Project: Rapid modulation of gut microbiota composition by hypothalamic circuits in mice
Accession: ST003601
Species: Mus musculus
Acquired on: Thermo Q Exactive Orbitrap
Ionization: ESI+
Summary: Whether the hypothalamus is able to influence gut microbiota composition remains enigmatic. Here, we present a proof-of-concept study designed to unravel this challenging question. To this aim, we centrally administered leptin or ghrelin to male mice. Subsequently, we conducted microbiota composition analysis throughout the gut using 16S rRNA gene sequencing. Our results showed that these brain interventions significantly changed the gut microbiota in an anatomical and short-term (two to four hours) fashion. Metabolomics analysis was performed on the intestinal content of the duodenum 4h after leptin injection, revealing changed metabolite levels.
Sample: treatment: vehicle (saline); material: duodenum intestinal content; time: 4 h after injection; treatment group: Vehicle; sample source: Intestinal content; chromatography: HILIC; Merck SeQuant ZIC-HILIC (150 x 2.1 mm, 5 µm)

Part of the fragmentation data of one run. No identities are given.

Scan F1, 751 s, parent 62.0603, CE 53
m/z: 50.1605, 51.7690, 52.5223, 54.1798, 55.0872, 57.3548, 57.5460, 57.9639, 59.1129, 62.0603
Int.: 0.058, 0.063, 0.058, 0.057, 0.059, 0.059, 0.063, 0.064, 0.064, 1.000

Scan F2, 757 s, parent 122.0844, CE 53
m/z: 59.0680, 73.0208, 77.0913, 92.0008
Int.: 0.323, 0.051, 1.000, 0.079

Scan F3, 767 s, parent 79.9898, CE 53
m/z: 52.4092, 53.0221, 55.7368, 65.1679, 67.9785
Int.: 0.801, 0.946, 0.998, 0.879, 1.000

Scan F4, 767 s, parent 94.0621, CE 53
m/z: 52.0187, 92.0042, 94.0653
Int.: 1.000, 0.660, 0.589

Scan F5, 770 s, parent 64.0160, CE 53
m/z: 51.0178, 57.1957, 59.1122, 64.0185
Int.: 0.452, 0.561, 0.526, 1.000

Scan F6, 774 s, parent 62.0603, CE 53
m/z: 54.4704, 62.0604
Int.: 0.059, 1.000

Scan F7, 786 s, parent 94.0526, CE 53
m/z: 52.0186, 58.9577, 92.0011, 92.0060
Int.: 0.760, 0.477, 1.000, 0.684

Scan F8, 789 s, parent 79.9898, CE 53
m/z: 52.0868, 70.8027, 75.8771
Int.: 0.758, 1.000, 0.920

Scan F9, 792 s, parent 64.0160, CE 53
m/z: 54.8555, 64.0183
Int.: 0.257, 1.000

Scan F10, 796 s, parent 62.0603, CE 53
m/z: 52.8428, 56.3129, 62.0604
Int.: 0.060, 0.072, 1.000

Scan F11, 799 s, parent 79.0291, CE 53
m/z: 52.0186, 79.0291
Int.: 1.000, 0.106

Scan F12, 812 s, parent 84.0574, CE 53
m/z: 56.0498, 61.9481, 75.0393
Int.: 1.000, 0.613, 0.473

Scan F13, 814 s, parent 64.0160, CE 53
m/z: 51.1360, 51.5470, 52.5684, 55.4388, 64.0183
Int.: 0.383, 0.368, 0.374, 0.442, 1.000

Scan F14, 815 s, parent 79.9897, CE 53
m/z: 56.2803, 70.0580, 75.4633
Int.: 0.905, 0.922, 1.000

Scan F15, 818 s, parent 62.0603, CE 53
m/z: 57.0132, 62.0603
Int.: 0.067, 1.000

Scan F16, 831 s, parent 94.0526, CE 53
m/z: 51.2551, 52.0186, 62.7077, 67.5850, 83.1615
Int.: 0.575, 1.000, 0.625, 0.605, 0.688

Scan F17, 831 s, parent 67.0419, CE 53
m/z: 60.5521
Int.: 1.000

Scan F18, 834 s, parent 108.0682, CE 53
m/z: 62.9998, 81.0445, 92.0015
Int.: 1.000, 0.288, 0.588

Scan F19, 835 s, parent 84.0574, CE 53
m/z: 56.0500, 67.9953
Int.: 1.000, 0.345

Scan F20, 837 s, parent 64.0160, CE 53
m/z: 63.4999, 64.0184
Int.: 0.292, 1.000

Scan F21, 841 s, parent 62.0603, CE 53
m/z: 60.1565, 62.0604
Int.: 0.088, 1.000

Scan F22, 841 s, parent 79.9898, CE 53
m/z: 51.1279, 52.0187, 60.1031, 66.0863, 72.9038
Int.: 0.723, 0.748, 1.000, 0.772, 0.832

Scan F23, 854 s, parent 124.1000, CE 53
m/z: 50.9785, 59.0680, 77.0913, 89.0212
Int.: 0.050, 0.341, 1.000, 0.064

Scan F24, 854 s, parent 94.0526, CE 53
m/z: 60.6428, 63.7537, 67.0419, 75.5966, 84.6655, 89.3832, 89.5835
Int.: 0.917, 0.847, 0.890, 0.859, 0.857, 0.896, 1.000

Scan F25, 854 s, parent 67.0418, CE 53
m/z: 53.0025, 54.1530
Int.: 1.000, 0.877

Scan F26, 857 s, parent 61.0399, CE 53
m/z: 50.4982, 61.0400
Int.: 0.112, 1.000

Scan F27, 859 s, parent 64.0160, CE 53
m/z: 54.9121, 64.0184
Int.: 0.833, 1.000

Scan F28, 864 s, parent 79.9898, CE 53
m/z: 52.4338, 77.9319
Int.: 0.890, 1.000

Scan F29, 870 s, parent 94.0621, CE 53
m/z: 52.0186, 55.9625, 73.0578
Int.: 1.000, 0.655, 0.860

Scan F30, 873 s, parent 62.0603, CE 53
m/z: 50.7441, 62.0604
Int.: 0.068, 1.000
